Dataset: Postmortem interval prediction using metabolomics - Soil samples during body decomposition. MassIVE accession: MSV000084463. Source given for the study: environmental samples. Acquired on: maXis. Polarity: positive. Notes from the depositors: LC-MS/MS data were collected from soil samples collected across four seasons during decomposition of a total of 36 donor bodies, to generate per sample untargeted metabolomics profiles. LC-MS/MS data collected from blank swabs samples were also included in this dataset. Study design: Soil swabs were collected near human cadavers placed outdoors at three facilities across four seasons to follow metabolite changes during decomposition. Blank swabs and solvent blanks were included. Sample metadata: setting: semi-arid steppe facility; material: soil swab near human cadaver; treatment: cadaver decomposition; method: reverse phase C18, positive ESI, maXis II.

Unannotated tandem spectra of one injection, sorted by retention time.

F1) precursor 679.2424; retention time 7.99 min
mz: [197.0934, 337.0472, 337.1031, 338.1049, 365.0643, 365.1330, 366.1344, 505.3312, 677.3900, 677.4716]
intensity: [6, 5, 67, 8, 9, 100, 17, 6, 7, 6]

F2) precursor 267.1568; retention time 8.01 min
mz: [231.1530, 267.1540]
intensity: [3, 100]

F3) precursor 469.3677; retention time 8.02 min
mz: [187.1504, 189.1595, 201.1611, 203.1739, 207.1694, 208.1796, 213.1217, 451.3276, 451.3713, 467.3648]
intensity: [65, 100, 56, 44, 54, 38, 35, 43, 34, 45]

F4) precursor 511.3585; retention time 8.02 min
mz: [175.1510, 188.1506, 191.1848, 201.1593, 203.1826, 215.1753, 391.3285, 451.3555, 452.3507, 509.3843]
intensity: [81, 28, 47, 30, 100, 38, 38, 78, 37, 33]

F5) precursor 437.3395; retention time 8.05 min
mz: [125.1254, 163.1520, 191.1633, 199.1210, 199.1550, 281.1928, 419.3089, 419.3542, 435.3144, 437.3396]
intensity: [1, 1, 1, 1, 2, 1, 2, 2, 1, 100]

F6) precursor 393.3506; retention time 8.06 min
mz: [81.0665, 91.0568, 125.1329, 159.1189, 173.1218, 241.2017, 300.2747, 309.2578, 325.2517, 393.3540]
intensity: [21, 17, 23, 17, 22, 25, 17, 18, 17, 100]

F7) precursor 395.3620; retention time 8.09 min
mz: [95.0516, 97.0888, 97.1029, 159.1139, 170.1092, 173.1252, 199.1485, 269.1896, 393.3365, 395.3610]
intensity: [21, 17, 18, 16, 16, 16, 31, 16, 24, 100]

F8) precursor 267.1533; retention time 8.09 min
mz: [199.0902, 249.1470, 251.1916, 267.1524]
intensity: [20, 8, 18, 100]

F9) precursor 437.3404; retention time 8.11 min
mz: [179.0681, 215.1841, 254.2093, 355.2643, 375.3477, 376.1841, 417.3387, 419.3384, 421.3712, 437.3388]
intensity: [6, 6, 6, 6, 5, 5, 6, 7, 10, 100]

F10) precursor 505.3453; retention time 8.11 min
mz: [178.1153, 191.1216, 251.1222, 449.3419, 463.3410, 464.3519, 481.3658, 482.3745, 503.3577, 505.3478]
intensity: [6, 5, 5, 6, 8, 10, 6, 8, 15, 100]

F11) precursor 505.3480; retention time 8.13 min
mz: [203.1007, 221.1162, 275.2136, 344.2739, 463.3668, 464.5280, 469.2729, 481.3528, 502.4532, 505.3538]
intensity: [13, 15, 17, 13, 13, 15, 14, 30, 16, 100]

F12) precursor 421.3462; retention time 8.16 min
mz: [180.9917, 211.1190, 227.1826, 237.0483, 270.2282, 283.2113, 377.2240, 419.2784, 419.3101, 421.3481]
intensity: [30, 20, 28, 26, 30, 36, 21, 31, 27, 100]

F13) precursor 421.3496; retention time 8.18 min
mz: [168.1483, 180.9932, 241.2155, 269.2057, 293.0967, 325.2556, 405.3757, 419.3100, 419.3718, 421.3438]
intensity: [17, 27, 14, 13, 13, 17, 34, 13, 14, 100]

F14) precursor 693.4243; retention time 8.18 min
mz: [101.0691, 139.0788, 178.1110, 248.1385, 249.1036, 340.3310, 505.3519, 691.4521, 691.4820, 691.5117]
intensity: [52, 43, 55, 43, 44, 45, 100, 62, 75, 99]

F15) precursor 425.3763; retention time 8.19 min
mz: [125.0624, 143.0735, 175.1446, 177.1631, 191.1816, 205.1926, 217.2003, 245.2294, 407.3658, 425.3701]
intensity: [29, 28, 28, 25, 36, 26, 26, 48, 45, 100]

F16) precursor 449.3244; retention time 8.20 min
mz: [170.0235, 263.2099, 303.2233, 327.1926, 428.3655, 429.3465, 433.3780, 447.2742, 447.3340, 449.3249]
intensity: [12, 12, 11, 10, 11, 18, 16, 13, 13, 100]

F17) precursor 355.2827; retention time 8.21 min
mz: [141.0822, 177.1650, 222.0542, 265.0797, 331.2491, 331.2981, 335.3424, 336.3336, 337.3446, 350.3202]
intensity: [48, 54, 60, 68, 67, 100, 39, 57, 53, 43]

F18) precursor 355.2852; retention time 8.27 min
mz: [143.1146, 174.0684, 183.1010, 221.1010, 275.1435, 290.2000, 313.3060, 328.6919, 331.3037, 335.3257]
intensity: [100, 66, 70, 74, 81, 69, 89, 71, 89, 66]

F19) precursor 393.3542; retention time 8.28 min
mz: [83.0845, 123.1117, 147.1226, 178.1619, 187.1557, 189.9146, 193.1924, 229.1915, 253.1871, 267.2204]
intensity: [52, 50, 46, 54, 65, 48, 46, 45, 100, 46]

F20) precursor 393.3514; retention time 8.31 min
mz: [95.0705, 105.0472, 115.0475, 159.1194, 199.1568, 233.2247, 253.1822, 281.1877, 295.2456, 391.3056]
intensity: [78, 76, 74, 72, 68, 100, 86, 71, 72, 89]

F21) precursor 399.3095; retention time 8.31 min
mz: [121.0865, 121.0976, 123.1131, 149.0555, 175.1418, 215.1457, 243.2141, 267.1248, 397.3805, 399.3094]
intensity: [30, 24, 25, 24, 24, 31, 30, 29, 80, 100]

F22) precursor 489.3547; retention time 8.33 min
mz: [149.0971, 205.1916, 233.0600, 233.1156, 234.0993, 235.1304, 316.2141, 383.3652, 487.3703, 489.3568]
intensity: [6, 6, 8, 50, 6, 14, 6, 6, 26, 100]

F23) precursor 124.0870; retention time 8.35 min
mz: [123.0931, 124.0879]
intensity: [23, 100]

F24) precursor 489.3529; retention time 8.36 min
mz: [118.0654, 172.0924, 187.1028, 233.1118, 234.1205, 235.1242, 271.1870, 487.3333, 487.3697, 489.3558]
intensity: [8, 8, 8, 77, 33, 8, 12, 27, 22, 100]

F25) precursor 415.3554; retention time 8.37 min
mz: [159.1167, 175.1181, 189.0152, 301.1445, 379.3341, 397.3479, 398.3531, 413.2634, 413.3781, 415.3557]
intensity: [3, 3, 4, 5, 3, 5, 3, 94, 7, 100]

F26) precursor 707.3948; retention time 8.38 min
mz: [337.1042, 338.1022, 365.1286, 393.2890, 394.3075, 577.2587, 651.3299, 704.4731, 705.4733, 707.3983]
intensity: [81, 9, 29, 6, 5, 6, 9, 6, 7, 100]

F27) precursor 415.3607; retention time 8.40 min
mz: [111.1218, 159.1180, 161.1318, 173.1324, 187.1480, 213.1649, 395.3670, 396.3621, 413.2686, 413.3748]
intensity: [9, 20, 19, 11, 12, 11, 49, 24, 100, 87]

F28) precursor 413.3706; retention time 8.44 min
mz: [159.1145, 173.1171, 173.1344, 241.1914, 255.2133, 395.3680, 396.3644, 411.3124, 411.3582, 413.3759]
intensity: [17, 9, 9, 9, 8, 52, 20, 14, 32, 100]

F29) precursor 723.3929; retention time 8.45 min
mz: [337.1028, 409.1329, 481.1119, 555.2061, 668.3232, 685.4285, 721.3961, 721.4792, 721.5298, 723.3879]
intensity: [28, 15, 14, 20, 18, 15, 18, 17, 16, 100]

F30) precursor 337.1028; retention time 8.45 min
mz: [84.0797, 114.0770, 119.0827, 139.1099, 226.2134, 254.2820, 265.2600, 303.3008, 321.3293, 337.1021]
intensity: [1, 1, 1, 1, 1, 1, 1, 3, 1, 100]
